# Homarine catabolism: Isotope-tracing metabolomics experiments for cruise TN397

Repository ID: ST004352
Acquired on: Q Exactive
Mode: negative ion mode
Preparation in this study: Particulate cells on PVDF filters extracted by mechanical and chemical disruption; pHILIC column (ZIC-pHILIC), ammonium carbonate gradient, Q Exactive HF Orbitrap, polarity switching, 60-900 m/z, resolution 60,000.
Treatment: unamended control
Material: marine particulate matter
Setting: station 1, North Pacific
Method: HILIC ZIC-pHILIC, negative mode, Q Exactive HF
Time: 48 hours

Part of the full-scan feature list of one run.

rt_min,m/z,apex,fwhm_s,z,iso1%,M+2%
18.95,132.056,9.4e5,12,1,7,-
18.95,68.013,8.2e5,11,-,-,-
18.95,136.051,6.5e5,11,-,-,-
18.96,80.964,8.9e5,5,-,-,-
19.04,61.987,1.1e6,6,-,-,-
19.05,80.964,8.1e5,7,-,-,-
19.16,61.987,1.1e6,7,-,-,-
19.24,61.987,1.1e6,16,-,-,-
19.29,132.983,5.5e5,155,-,-,-
19.47,98.966,6.1e5,17,-,-,-
19.49,61.987,1.1e6,8,-,-,-
19.55,61.016,6.1e5,11,-,-,-
19.57,96.959,9.0e5,5,-,-,-
19.60,80.964,6.9e5,21,-,-,-
19.65,61.987,1.1e6,11,-,-,-
19.71,107.035,1.5e6,7,-,-,-
19.71,145.051,5.5e5,15,-,-,-
19.89,96.959,1.1e6,12,-,-,-
19.96,61.017,8.0e5,4,-,-,-
19.99,80.964,7.7e5,32,-,-,-
20.13,61.017,8.8e5,13,-,-,-
20.30,83.024,2.6e6,10,-,-,-
20.30,109.040,2.1e6,8,1,6,-
20.30,65.013,1.3e6,5,-,-,-
20.30,68.013,1.1e6,7,-,-,-
20.30,92.024,8.9e5,11,-,-,-
20.30,145.051,7.7e5,8,1,6,-
20.30,136.051,7.0e5,8,-,-,-
20.30,66.008,6.8e5,4,-,-,-
20.30,82.029,6.0e5,10,-,-,-
20.30,148.051,5.5e5,8,-,-,-
20.34,96.959,2.7e6,3,-,-,-
20.34,61.987,1.2e6,46,-,-,-
20.37,106.040,7.6e6,5,1,6,1
20.37,107.035,2.4e6,8,1,3,-
20.37,91.029,1.6e6,8,-,-,-
20.37,132.056,1.2e6,5,-,-,-
20.37,122.035,7.6e5,7,-,-,-
20.37,131.035,6.3e5,5,-,-,-
20.37,90.009,6.0e5,4,-,-,-
20.37,105.045,6.0e5,8,-,-,-
20.37,120.056,5.8e5,5,-,-,-
20.37,121.051,5.6e5,5,-,-,-
20.41,80.964,8.8e5,11,-,-,-
20.61,61.987,1.0e6,10,-,-,-
20.66,96.959,1.3e6,4,-,-,-
20.72,96.959,8.6e5,4,-,-,-
20.77,80.964,6.5e5,10,-,-,-
20.97,96.959,1.7e6,7,-,-,-
20.99,61.017,1.1e6,5,-,-,-
21.02,107.035,9.0e5,3,-,-,-
21.06,61.017,6.0e5,7,-,-,-
21.09,80.964,6.8e5,23,-,-,-
21.11,106.040,3.5e6,10,1,6,-
21.11,109.040,1.2e6,9,1,5,-
21.11,107.035,1.1e6,7,-,-,-
21.11,61.987,9.4e5,17,-,-,-
21.11,91.029,7.1e5,18,1,5,-
21.17,65.013,6.1e5,11,-,-,-
21.17,68.013,5.7e5,7,-,-,-
21.33,80.964,6.2e5,9,-,-,-
21.48,61.987,8.6e5,10,-,-,-
21.62,106.040,2.1e6,5,1,6,-
21.70,106.040,2.5e6,4,-,-,-
21.70,107.035,6.5e5,4,-,-,-
21.73,80.964,6.5e5,29,-,-,-
21.78,96.959,7.3e5,4,-,-,-
21.80,61.987,7.9e5,13,-,-,-
22.01,61.987,8.5e5,13,-,-,-
22.01,61.017,6.9e5,10,-,-,-
22.03,80.964,7.2e5,22,-,-,-
22.12,61.017,7.2e5,11,-,-,-
22.19,106.040,1.9e6,12,-,-,-
22.25,109.040,7.0e5,9,-,-,-
22.28,61.987,8.2e5,9,-,-,-
22.62,61.987,8.4e5,16,-,-,-
22.64,80.964,6.5e5,23,-,-,-
22.80,61.987,7.8e5,5,-,-,-
22.87,96.959,1.5e6,5,-,-,-
22.91,61.987,7.4e5,9,-,-,-
22.92,80.964,7.1e5,19,-,-,-
23.00,61.987,7.3e5,14,-,-,-
23.11,61.995,4.9e6,7,-,-,-
23.24,61.017,8.0e5,7,-,-,-
23.27,80.964,6.0e5,9,-,-,-
23.28,74.993,3.8e6,486,-,-,-
23.30,132.983,8.1e5,58,-,-,-
23.31,61.987,6.8e5,8,-,-,-
23.31,96.959,5.8e5,5,-,-,-
23.38,156.012,8.8e6,840,-,-,-
23.39,212.075,2.6e7,786,1,10,-
23.39,80.964,1.2e6,14,-,-,-
23.48,92.024,5.9e5,15,-,-,-
23.51,61.017,6.4e5,11,-,-,-
23.53,61.987,8.8e5,14,-,-,-
23.58,76.990,6.1e5,28,-,-,-
23.65,95.024,6.9e5,19,-,-,-
23.65,134.035,5.6e5,22,-,-,-
23.67,74.024,6.5e5,24,-,-,-
23.68,132.983,7.7e5,4,-,-,-
23.70,80.964,9.7e5,5,-,-,-
23.71,61.987,9.4e5,26,-,-,-
23.74,98.024,9.6e5,16,-,-,-
23.76,122.035,1.1e6,21,-,-,-
23.76,132.983,7.5e5,16,-,-,-
23.79,94.979,1.1e6,68,-,-,-
23.81,136.051,1.0e6,23,-,-,-
23.85,107.024,8.0e5,22,-,-,-
23.87,80.964,9.5e5,17,-,-,-
23.88,82.029,8.5e5,32,-,-,-
23.93,74.024,8.0e5,16,-,-,-
23.93,125.035,7.6e5,22,-,-,-
23.93,97.040,6.2e5,31,-,-,-
23.95,105.045,5.6e5,88,-,-,-
23.96,65.013,1.2e6,25,-,-,-
23.96,107.024,9.8e5,7,-,-,-
23.98,82.029,1.1e6,22,1,6,-
23.98,75.008,1.0e6,59,-,-,-
23.98,97.040,7.1e5,6,1,8,-
23.99,99.019,8.6e5,26,-,-,-
24.01,106.040,4.0e6,100,-,-,-
24.01,113.035,6.7e5,27,1,5,-
24.02,76.987,1.2e6,22,-,-,-
24.04,61.987,8.5e5,7,-,-,-
24.06,107.035,7.4e5,4,-,-,-
24.06,96.008,5.9e5,30,-,-,-
24.06,61.017,5.8e5,8,-,-,-
24.07,113.034,6.3e5,5,-,-,-
24.10,122.035,1.3e6,21,-,-,-
24.10,97.040,7.4e5,11,-,-,-
24.10,108.019,7.1e5,40,-,-,-
24.10,96.008,6.7e5,4,-,-,-
24.18,74.024,1.1e6,19,-,-,-
24.21,95.024,1.2e6,33,-,-,-
24.26,125.035,9.0e5,21,-,-,-
24.26,73.016,7.7e5,32,-,-,-
24.29,80.964,1.2e6,14,-,-,-
24.34,99.019,8.9e5,9,-,-,-
24.37,65.013,1.4e6,24,-,-,-
24.37,96.008,6.9e5,17,-,-,-
24.43,99.019,9.8e5,8,-,-,-
24.48,92.024,1.4e6,84,-,-,-
24.48,110.035,7.3e5,87,-,-,-
24.49,91.029,1.9e6,91,-,-,-
24.49,86.024,1.3e6,56,-,-,-
24.49,74.024,1.2e6,21,-,-,-
24.49,107.035,1.0e6,4,1,5,-
24.49,97.040,9.2e5,21,-,-,-
24.49,113.035,8.0e5,22,1,7,-
24.49,137.035,6.7e5,79,1,9,-
24.54,68.013,3.9e6,77,-,-,-
24.54,109.040,3.8e6,88,1,7,-
24.54,98.024,1.9e6,70,-,-,-
24.54,122.035,1.7e6,51,-,-,-
24.54,136.051,1.5e6,59,-,-,-
24.54,82.029,1.2e6,13,-,-,-
24.54,99.019,1.1e6,4,-,-,-
24.54,107.035,1.1e6,51,1,5,-
24.54,134.035,1.0e6,62,-,-,-
24.54,108.019,8.5e5,33,-,-,-
24.54,121.040,6.8e5,66,-,-,-
24.54,61.017,5.8e5,14,-,-,-
24.54,124.051,5.6e5,47,-,-,-
24.56,83.024,5.8e6,83,-,-,-
24.56,65.013,1.5e6,19,-,-,-
24.56,95.024,1.3e6,35,-,-,-
24.56,107.024,1.2e6,59,-,-,-
24.56,75.008,9.9e5,36,-,-,-
24.56,66.009,8.3e5,46,-,-,-
24.56,96.008,7.7e5,30,-,-,-
24.56,72.992,5.8e5,65,-,-,-
24.60,73.016,1.3e6,34,-,-,-
24.60,82.029,1.1e6,9,-,-,-
24.60,99.019,1.0e6,5,-,-,-
24.60,125.035,9.9e5,34,-,-,-
24.60,111.019,9.2e5,51,-,-,-
24.60,65.997,7.4e5,81,-,-,-
24.60,81.045,6.0e5,43,-,-,-
24.71,99.019,1.0e6,16,-,-,-
24.71,96.969,6.2e5,5,-,-,-
24.76,82.029,1.1e6,5,-,-,-
24.79,65.013,1.5e6,9,-,-,-
24.79,69.008,7.3e5,73,-,-,-
24.79,66.009,7.2e5,19,-,-,-
24.85,136.051,1.2e6,6,-,-,-
24.85,108.019,7.2e5,4,-,-,-
24.86,96.969,6.8e5,14,-,-,-
24.89,61.987,7.5e5,7,-,-,-
24.92,80.964,1.2e6,9,-,-,-
24.92,125.035,1.1e6,7,-,-,-
24.92,99.019,1.0e6,5,-,-,-
24.94,82.029,1.1e6,11,-,-,-
24.94,113.035,7.5e5,9,-,-,-
24.96,65.013,1.4e6,8,-,-,-
24.96,95.024,1.2e6,10,-,-,-
24.96,74.024,1.2e6,7,-,-,-
24.96,107.035,8.7e5,6,-,-,-
24.96,114.019,6.0e5,26,-,-,-
